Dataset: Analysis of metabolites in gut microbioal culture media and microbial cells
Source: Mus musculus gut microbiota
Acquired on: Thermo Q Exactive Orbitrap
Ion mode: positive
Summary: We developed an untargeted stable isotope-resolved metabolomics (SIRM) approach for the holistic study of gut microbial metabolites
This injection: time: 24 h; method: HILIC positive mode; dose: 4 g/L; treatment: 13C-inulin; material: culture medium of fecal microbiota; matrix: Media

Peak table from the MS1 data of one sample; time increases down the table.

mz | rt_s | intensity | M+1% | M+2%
174.1034 | 497 | 4.1e6 | - | -
219.1053 | 497 | 3.8e6 | - | -
122.0997 | 497 | 3.4e6 | - | -
243.1083 | 497 | 3.3e6 | - | -
285.1759 | 497 | 2.7e6 | - | -
274.1037 | 497 | 2.0e6 | - | -
316.1868 | 497 | 1.8e6 | - | -
303.0637 | 497 | 1.6e6 | - | -
246.2082 | 497 | 1.4e6 | - | -
266.1694 | 497 | 1.3e6 | - | -
248.2150 | 497 | 1.3e6 | - | -
120.0931 | 497 | 1.0e6 | - | -
161.1096 | 497 | 9.9e5 | - | -
156.0928 | 497 | 9.8e5 | - | -
89.1078 | 497 | 9.2e5 | - | -
269.1793 | 497 | 9.2e5 | - | -
207.1149 | 498 | 5.2e6 | - | -
199.1100 | 498 | 3.7e6 | - | -
205.1083 | 498 | 2.8e6 | - | -
208.1183 | 498 | 1.9e6 | - | -
200.0922 | 498 | 1.6e6 | - | -
157.0963 | 498 | 1.5e6 | - | -
265.1660 | 498 | 1.2e6 | - | -
250.1385 | 498 | 1.2e6 | - | -
265.0582 | 498 | 1.0e6 | - | -
270.1829 | 498 | 1.0e6 | - | -
256.0811 | 498 | 1.0e6 | - | -
289.1387 | 498 | 1.0e6 | - | -
160.1062 | 498 | 1.0e6 | - | -
68.0783 | 498 | 9.5e5 | - | -
401.1655 | 498 | 9.1e5 | - | -
127.0502 | 498 | 8.5e5 | - | -
500.2274 | 498 | 8.5e5 | - | -
236.0582 | 498 | 8.4e5 | - | -
403.2289 | 498 | 8.2e5 | - | -
283.0485 | 500 | 5.5e6 | - | -
206.1115 | 500 | 4.5e6 | - | -
146.0810 | 500 | 3.5e6 | - | -
240.0860 | 500 | 2.2e6 | - | -
161.0555 | 500 | 1.9e6 | - | -
282.0434 | 500 | 1.7e6 | - | -
60.0565 | 500 | 1.7e6 | - | -
391.0926 | 500 | 1.5e6 | - | -
350.1007 | 500 | 1.5e6 | - | -
314.1374 | 500 | 1.1e6 | - | -
358.1712 | 500 | 8.7e5 | - | -
250.0930 | 501 | 5.5e6 | - | -
230.1235 | 501 | 4.4e6 | - | -
304.1497 | 501 | 4.0e6 | - | -
374.1660 | 501 | 3.4e6 | - | -
474.2178 | 501 | 1.0e6 | - | -
381.2170 | 501 | 1.0e6 | - | -
252.1452 | 501 | 9.8e5 | - | -
284.9629 | 501 | 8.9e5 | - | -
296.1510 | 501 | 8.9e5 | - | -
286.0479 | 501 | 8.9e5 | - | -
360.0784 | 502 | 7.4e6 | - | -
150.0493 | 502 | 6.3e6 | - | -
222.0969 | 502 | 5.8e6 | 21 | -
193.0090 | 502 | 5.1e6 | - | -
359.0752 | 502 | 2.3e6 | - | -
330.1287 | 502 | 2.2e6 | - | -
312.1663 | 502 | 1.9e6 | - | -
126.0008 | 502 | 1.8e6 | - | -
144.0113 | 502 | 1.8e6 | - | -
70.5136 | 502 | 1.6e6 | - | -
162.0445 | 502 | 1.3e6 | - | -
242.1131 | 502 | 1.3e6 | - | -
187.0711 | 502 | 1.3e6 | - | -
317.0794 | 502 | 1.3e6 | - | -
523.2131 | 502 | 1.0e6 | - | -
208.0457 | 502 | 1.0e6 | - | -
115.0318 | 502 | 1.0e6 | - | -
301.1024 | 502 | 9.5e5 | - | -
249.0899 | 504 | 8.2e6 | - | -
118.1228 | 504 | 8.1e6 | - | -
272.1235 | 504 | 7.7e6 | 13 | -
358.0720 | 504 | 5.0e6 | - | -
132.0655 | 504 | 4.7e6 | - | -
204.0976 | 504 | 4.3e6 | - | -
90.0554 | 504 | 4.2e6 | - | -
190.0635 | 504 | 4.2e6 | - | -
259.0821 | 504 | 4.1e6 | 24 | -
201.0867 | 504 | 3.7e6 | - | -
190.0706 | 504 | 3.3e6 | - | -
294.1173 | 504 | 2.8e6 | - | -
357.0686 | 504 | 2.7e6 | - | -
275.1345 | 504 | 2.4e6 | - | -
197.0944 | 504 | 2.3e6 | - | -
218.1131 | 504 | 2.2e6 | - | -
206.0479 | 504 | 2.2e6 | - | -
355.0619 | 504 | 2.1e6 | - | -
346.1237 | 504 | 1.6e6 | - | -
116.0166 | 504 | 1.6e6 | - | -
230.0479 | 504 | 1.5e6 | - | -
261.0898 | 504 | 1.5e6 | - | -
501.0524 | 504 | 1.3e6 | - | -
306.6437 | 504 | 1.2e6 | - | -
583.2371 | 504 | 1.1e6 | - | -
226.0652 | 504 | 9.1e5 | - | -
